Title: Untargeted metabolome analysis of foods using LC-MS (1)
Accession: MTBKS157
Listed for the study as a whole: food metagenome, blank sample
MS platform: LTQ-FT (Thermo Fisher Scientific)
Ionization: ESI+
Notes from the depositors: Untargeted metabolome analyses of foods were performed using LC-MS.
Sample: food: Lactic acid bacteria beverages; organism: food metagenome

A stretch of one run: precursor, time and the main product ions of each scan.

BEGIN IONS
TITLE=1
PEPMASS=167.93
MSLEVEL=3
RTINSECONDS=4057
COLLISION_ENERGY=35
98.932 11
109.937 90
123.915 20
125.993 92
127.046 17
138.141 11
140.102 12
150.034 100
END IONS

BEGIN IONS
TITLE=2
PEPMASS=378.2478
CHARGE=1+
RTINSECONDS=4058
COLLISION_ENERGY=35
127.002 14
135.086 28
139.048 54
159.162 18
182.849 21
218.891 19
221.250 16
243.121 34
255.202 16
321.316 32
329.259 39
343.221 55
360.325 35
361.180 100
END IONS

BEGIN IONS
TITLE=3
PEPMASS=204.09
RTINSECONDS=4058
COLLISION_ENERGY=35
96.045 8
113.964 51
126.026 47
126.829 7
137.906 29
143.957 89
144.975 7
150.030 7
156.061 23
162.107 8
163.024 2
168.017 100
174.142 3
186.035 43
END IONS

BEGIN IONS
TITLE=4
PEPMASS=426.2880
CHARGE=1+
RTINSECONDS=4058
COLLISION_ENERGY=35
226.860 15
295.072 18
299.336 18
342.138 13
376.687 8
377.430 9
380.431 26
388.925 22
390.730 16
395.305 35
399.274 16
408.110 100
409.342 36
409.988 12
END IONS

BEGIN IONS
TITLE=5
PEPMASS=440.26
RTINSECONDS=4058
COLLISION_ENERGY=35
134.900 36
177.073 26
205.071 17
265.264 28
353.159 15
354.218 32
361.026 12
372.732 34
381.936 15
409.490 16
411.233 25
421.484 80
422.248 100
424.985 70
END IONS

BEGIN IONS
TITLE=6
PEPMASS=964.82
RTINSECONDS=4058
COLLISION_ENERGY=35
862.912 34
871.466 69
947.031 100
END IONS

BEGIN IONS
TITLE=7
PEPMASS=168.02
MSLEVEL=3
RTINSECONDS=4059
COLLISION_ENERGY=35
79.555 4
98.758 13
108.119 5
109.225 14
109.954 79
122.212 19
125.907 100
127.094 8
138.182 33
150.097 82
END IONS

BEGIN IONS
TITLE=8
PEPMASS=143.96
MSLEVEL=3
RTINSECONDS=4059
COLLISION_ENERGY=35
83.963 3
126.002 100
END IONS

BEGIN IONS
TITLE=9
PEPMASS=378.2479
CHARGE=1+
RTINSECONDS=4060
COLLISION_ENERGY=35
146.939 6
152.867 10
165.009 5
166.943 5
249.898 15
267.174 25
272.945 6
290.221 7
301.830 9
302.862 6
311.061 7
311.774 8
360.232 43
361.246 100
END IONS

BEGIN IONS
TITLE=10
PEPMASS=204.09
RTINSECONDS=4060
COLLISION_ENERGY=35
113.913 39
125.974 48
127.027 5
137.899 23
143.953 100
149.876 6
156.076 13
161.993 11
167.953 80
186.069 43
END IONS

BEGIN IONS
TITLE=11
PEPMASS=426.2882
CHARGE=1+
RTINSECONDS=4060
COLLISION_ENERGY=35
215.162 10
237.295 8
246.116 16
252.924 10
284.973 22
309.243 24
333.294 9
377.169 7
387.802 8
391.192 7
398.810 17
401.715 9
408.346 100
409.318 27
END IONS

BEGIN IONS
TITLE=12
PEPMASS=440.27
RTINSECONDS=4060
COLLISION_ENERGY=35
130.911 38
135.061 29
183.203 12
191.184 11
244.940 21
281.169 12
311.193 57
326.269 56
382.301 41
383.004 40
386.696 27
394.127 100
421.852 51
END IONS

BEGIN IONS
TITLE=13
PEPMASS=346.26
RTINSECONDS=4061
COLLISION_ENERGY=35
185.126 10
225.169 35
249.858 24
269.193 39
271.137 11
275.260 38
282.849 13
297.224 90
311.001 29
315.021 25
325.312 18
327.876 65
328.932 100
337.247 18
END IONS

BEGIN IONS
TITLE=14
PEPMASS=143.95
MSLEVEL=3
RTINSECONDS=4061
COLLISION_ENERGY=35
126.013 100
128.357 3
END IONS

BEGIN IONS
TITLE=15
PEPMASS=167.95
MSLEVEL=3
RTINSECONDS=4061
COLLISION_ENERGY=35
80.028 10
81.088 15
107.939 8
108.861 44
109.774 99
121.890 13
125.972 100
127.033 56
137.973 65
150.138 56
END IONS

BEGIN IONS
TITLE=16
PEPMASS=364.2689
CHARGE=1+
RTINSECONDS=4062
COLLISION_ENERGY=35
121.077 7
129.054 13
135.040 8
183.212 34
202.825 15
246.205 7
279.104 14
281.078 35
297.027 31
304.935 20
317.305 13
334.919 16
346.092 100
347.037 49
END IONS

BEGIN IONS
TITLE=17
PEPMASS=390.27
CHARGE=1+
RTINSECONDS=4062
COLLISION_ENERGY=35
151.857 4
197.083 5
264.150 3
296.673 3
327.068 3
329.363 4
340.742 4
341.368 100
349.059 5
355.080 54
359.043 18
360.073 4
372.666 29
373.289 4
END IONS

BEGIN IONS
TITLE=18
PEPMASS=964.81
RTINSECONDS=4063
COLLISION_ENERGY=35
947.071 100
END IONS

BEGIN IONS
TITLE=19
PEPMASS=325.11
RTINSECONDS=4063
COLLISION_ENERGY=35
212.001 3
268.130 100
269.232 29
271.019 2
289.012 4
307.164 12
END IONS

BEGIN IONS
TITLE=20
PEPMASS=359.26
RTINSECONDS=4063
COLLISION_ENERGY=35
210.965 2
215.094 2
233.261 3
251.233 11
309.767 8
313.854 6
315.256 2
317.889 5
323.373 10
328.092 3
331.297 7
341.242 100
342.057 3
350.168 2
END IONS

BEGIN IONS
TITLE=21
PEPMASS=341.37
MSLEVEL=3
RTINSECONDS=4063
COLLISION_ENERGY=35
135.086 8
213.029 18
255.093 5
323.228 100
END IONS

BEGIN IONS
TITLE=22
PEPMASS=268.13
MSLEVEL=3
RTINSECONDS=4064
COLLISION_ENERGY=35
212.042 100
252.150 6
END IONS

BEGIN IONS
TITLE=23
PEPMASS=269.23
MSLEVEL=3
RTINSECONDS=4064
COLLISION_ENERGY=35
184.242 3
212.035 41
213.182 100
END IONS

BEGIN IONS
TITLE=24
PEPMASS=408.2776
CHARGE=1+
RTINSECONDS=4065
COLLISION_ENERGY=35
173.045 21
174.957 18
185.053 17
189.033 19
313.125 25
326.334 30
337.243 26
341.296 32
355.284 24
359.240 38
363.417 19
389.771 22
390.408 72
391.278 100
END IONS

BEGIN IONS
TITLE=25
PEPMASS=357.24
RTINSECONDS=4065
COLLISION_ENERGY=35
213.169 6
263.291 7
315.085 3
321.304 4
339.277 100
348.814 3
END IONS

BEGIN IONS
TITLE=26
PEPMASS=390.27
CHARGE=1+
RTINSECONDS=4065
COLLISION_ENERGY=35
125.033 3
134.891 3
154.966 3
241.157 3
301.056 13
323.224 4
327.217 7
339.305 3
341.315 100
355.316 27
358.743 14
372.345 26
373.025 46
384.774 8
END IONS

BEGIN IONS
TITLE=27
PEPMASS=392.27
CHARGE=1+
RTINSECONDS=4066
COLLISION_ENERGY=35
149.014 100
150.029 31
166.825 36
211.261 28
261.208 29
278.126 14
342.380 45
343.211 54
347.227 34
355.994 20
356.996 27
373.056 14
374.438 36
375.360 29
END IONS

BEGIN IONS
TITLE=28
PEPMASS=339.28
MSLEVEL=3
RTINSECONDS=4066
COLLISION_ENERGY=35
147.159 5
158.937 6
163.103 3
168.911 3
230.991 5
241.141 3
243.312 6
245.026 6
249.772 5
267.097 8
271.443 5
303.288 5
321.169 100
END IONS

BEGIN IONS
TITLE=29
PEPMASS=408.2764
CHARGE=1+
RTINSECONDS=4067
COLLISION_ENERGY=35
138.134 48
140.975 18
198.970 32
232.170 39
282.716 35
322.057 90
341.332 100
347.156 12
356.190 34
359.390 79
367.129 82
END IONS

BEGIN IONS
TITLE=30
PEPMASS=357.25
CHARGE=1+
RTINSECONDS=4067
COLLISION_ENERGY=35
245.117 2
288.802 4
303.224 4
321.163 7
339.197 100
END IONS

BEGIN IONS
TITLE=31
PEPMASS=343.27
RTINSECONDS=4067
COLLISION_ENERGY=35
240.277 4
294.198 2
307.131 2
325.274 100
326.078 7
END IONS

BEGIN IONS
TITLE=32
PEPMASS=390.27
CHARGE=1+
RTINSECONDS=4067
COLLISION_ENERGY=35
196.087 5
299.906 4
315.141 3
325.127 4
329.791 2
341.384 100
352.836 14
355.204 42
371.986 19
372.973 8
END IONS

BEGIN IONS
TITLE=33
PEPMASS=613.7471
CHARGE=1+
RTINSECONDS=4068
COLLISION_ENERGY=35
215.224 29
285.685 100
351.286 44
437.429 72
473.229 34
495.402 73
553.356 36
597.558 65
END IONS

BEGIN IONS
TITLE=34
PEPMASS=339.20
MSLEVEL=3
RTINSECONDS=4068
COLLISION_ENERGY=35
121.077 3
128.804 3
134.818 9
166.971 5
171.100 5
189.195 3
220.871 6
231.031 4
245.382 4
251.028 6
281.348 2
283.368 11
297.332 3
321.330 100
END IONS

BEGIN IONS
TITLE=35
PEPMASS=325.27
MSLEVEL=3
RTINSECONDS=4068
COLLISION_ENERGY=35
104.138 44
122.910 32
129.113 30
144.821 24
153.120 32
173.180 47
177.192 92
197.305 35
225.208 55
253.296 26
279.396 24
283.281 61
289.090 32
307.280 100
END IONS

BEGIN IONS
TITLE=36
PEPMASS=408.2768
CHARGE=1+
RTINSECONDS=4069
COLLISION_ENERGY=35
133.012 20
155.098 37
156.863 21
245.232 28
250.198 24
265.182 60
318.201 25
323.218 41
343.282 18
350.178 18
355.291 25
375.983 21
390.199 78
391.186 100
END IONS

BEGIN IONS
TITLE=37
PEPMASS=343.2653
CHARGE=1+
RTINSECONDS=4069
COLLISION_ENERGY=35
211.212 2
240.017 3
325.278 100
END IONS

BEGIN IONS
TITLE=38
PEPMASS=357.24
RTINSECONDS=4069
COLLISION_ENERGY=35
283.097 2
307.930 3
321.252 6
339.257 100
END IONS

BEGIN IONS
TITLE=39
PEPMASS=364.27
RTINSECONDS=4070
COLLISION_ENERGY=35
112.850 17
185.065 21
189.137 19
196.948 25
212.034 19
237.189 47
273.833 18
297.000 36
305.076 40
315.155 56
328.876 54
340.999 22
346.084 100
346.934 45
END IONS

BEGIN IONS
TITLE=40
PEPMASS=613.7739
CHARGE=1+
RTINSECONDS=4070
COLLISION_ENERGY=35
279.221 16
349.221 100
383.474 23
514.934 17
546.986 32
567.348 81
577.521 29
584.062 24
END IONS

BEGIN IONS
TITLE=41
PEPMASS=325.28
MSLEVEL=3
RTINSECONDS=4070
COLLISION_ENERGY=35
141.182 14
162.942 10
169.104 22
179.100 10
189.083 9
197.056 16
209.405 20
216.504 12
229.341 18
242.969 9
247.181 23
271.273 20
281.259 15
307.341 100
END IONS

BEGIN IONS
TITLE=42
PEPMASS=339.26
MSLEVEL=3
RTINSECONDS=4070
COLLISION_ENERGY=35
149.114 4
161.387 6
179.234 6
199.235 2
201.360 4
203.330 5
213.276 3
226.988 2
245.287 3
255.370 3
263.141 3
279.159 3
293.249 9
321.328 100
END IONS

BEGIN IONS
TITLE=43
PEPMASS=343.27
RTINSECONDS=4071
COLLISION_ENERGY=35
240.247 2
247.152 2
255.145 3
307.063 3
308.144 2
325.237 100
326.185 3
END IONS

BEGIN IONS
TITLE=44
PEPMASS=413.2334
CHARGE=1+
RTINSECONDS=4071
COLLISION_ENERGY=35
201.001 15
227.173 17
242.054 10
255.249 22
265.035 14
268.200 12
269.079 12
279.161 17
299.360 22
311.226 18
325.376 31
341.011 12
353.229 15
395.334 100
END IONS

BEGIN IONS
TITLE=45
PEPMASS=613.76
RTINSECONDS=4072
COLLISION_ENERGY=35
359.051 20
383.442 37
389.428 16
393.360 32
444.993 44
466.997 50
482.448 23
483.437 32
486.703 18
576.694 8
578.443 89
596.413 100
END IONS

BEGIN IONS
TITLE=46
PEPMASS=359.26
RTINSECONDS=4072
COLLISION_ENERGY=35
182.866 5
201.225 4
213.033 2
222.237 3
251.303 16
295.291 3
309.349 2
310.021 11
323.364 11
341.230 100
342.253 7
END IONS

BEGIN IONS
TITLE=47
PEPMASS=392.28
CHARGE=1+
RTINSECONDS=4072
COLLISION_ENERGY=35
120.927 28
141.135 16
148.868 100
149.994 22
151.168 23
178.991 24
211.193 49
233.992 26
280.111 31
292.257 18
350.164 21
357.364 42
375.000 36
383.159 24
END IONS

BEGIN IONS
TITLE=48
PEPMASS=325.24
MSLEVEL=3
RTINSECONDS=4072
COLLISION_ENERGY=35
123.130 32
135.201 8
142.858 16
155.032 11
158.790 8
170.862 6
185.108 12
193.236 10
211.222 51
224.855 22
237.160 12
247.157 63
289.130 25
307.307 100
END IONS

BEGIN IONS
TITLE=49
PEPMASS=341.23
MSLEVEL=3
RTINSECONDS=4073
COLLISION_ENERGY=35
121.248 3
125.101 4
145.983 6
221.233 9
233.257 10
259.150 2
262.873 2
297.272 6
323.319 100
END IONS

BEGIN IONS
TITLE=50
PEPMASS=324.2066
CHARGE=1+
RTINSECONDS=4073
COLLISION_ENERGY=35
212.169 3
268.126 100
END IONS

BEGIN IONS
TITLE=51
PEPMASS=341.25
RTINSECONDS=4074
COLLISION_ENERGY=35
131.015 2
159.113 3
161.044 3
210.883 2
231.836 2
245.161 4
251.255 5
253.033 2
255.080 4
284.336 3
305.239 10
323.367 100
END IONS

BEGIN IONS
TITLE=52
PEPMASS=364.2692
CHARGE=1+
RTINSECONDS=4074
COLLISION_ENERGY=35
113.033 13
131.027 13
182.926 15
203.073 25
244.144 13
277.190 17
295.254 20
305.250 44
315.178 49
321.667 15
323.345 48
329.124 15
346.125 100
347.303 23
END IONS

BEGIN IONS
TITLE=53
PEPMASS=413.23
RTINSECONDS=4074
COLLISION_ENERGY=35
219.045 6
227.113 8
254.910 14
257.235 11
269.118 15
282.114 9
283.045 10
292.883 10
297.258 19
350.817 7
354.903 9
377.138 20
395.210 100
395.837 11
END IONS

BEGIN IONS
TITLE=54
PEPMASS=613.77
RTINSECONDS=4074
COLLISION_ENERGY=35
244.754 81
348.403 100
522.860 80
586.322 72
596.391 79
END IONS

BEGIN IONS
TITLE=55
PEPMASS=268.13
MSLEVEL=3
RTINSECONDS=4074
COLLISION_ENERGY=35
212.100 100
252.202 8
END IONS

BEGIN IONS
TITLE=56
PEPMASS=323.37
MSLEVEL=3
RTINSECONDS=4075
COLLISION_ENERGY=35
150.791 35
152.987 16
182.901 32
205.223 10
223.253 7
224.760 49
229.522 9
265.145 29
295.256 21
303.618 47
305.188 100
END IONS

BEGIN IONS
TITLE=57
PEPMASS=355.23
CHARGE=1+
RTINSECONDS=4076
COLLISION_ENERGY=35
173.051 3
197.208 2
207.088 3
221.088 3
240.962 3
243.284 6
257.289 3
261.209 4
295.276 3
309.177 7
313.763 15
319.179 2
331.742 6
337.228 100
END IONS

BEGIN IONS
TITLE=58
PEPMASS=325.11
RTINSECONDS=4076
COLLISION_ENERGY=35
194.969 3
196.932 2
212.084 3
222.917 4
268.199 94
269.162 100
271.155 3
289.039 26
307.241 48
END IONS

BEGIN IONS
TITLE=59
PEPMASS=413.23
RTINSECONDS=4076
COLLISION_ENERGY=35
149.951 8
213.188 5
226.032 10
241.031 7
243.091 6
245.135 5
251.101 4
268.158 4
277.018 7
325.237 53
341.353 6
366.924 8
368.303 6
395.332 100
END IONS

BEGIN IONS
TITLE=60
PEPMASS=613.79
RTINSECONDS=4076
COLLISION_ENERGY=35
300.057 43
369.043 39
454.364 32
475.132 100
578.287 41
595.154 59
596.100 70
597.510 36
END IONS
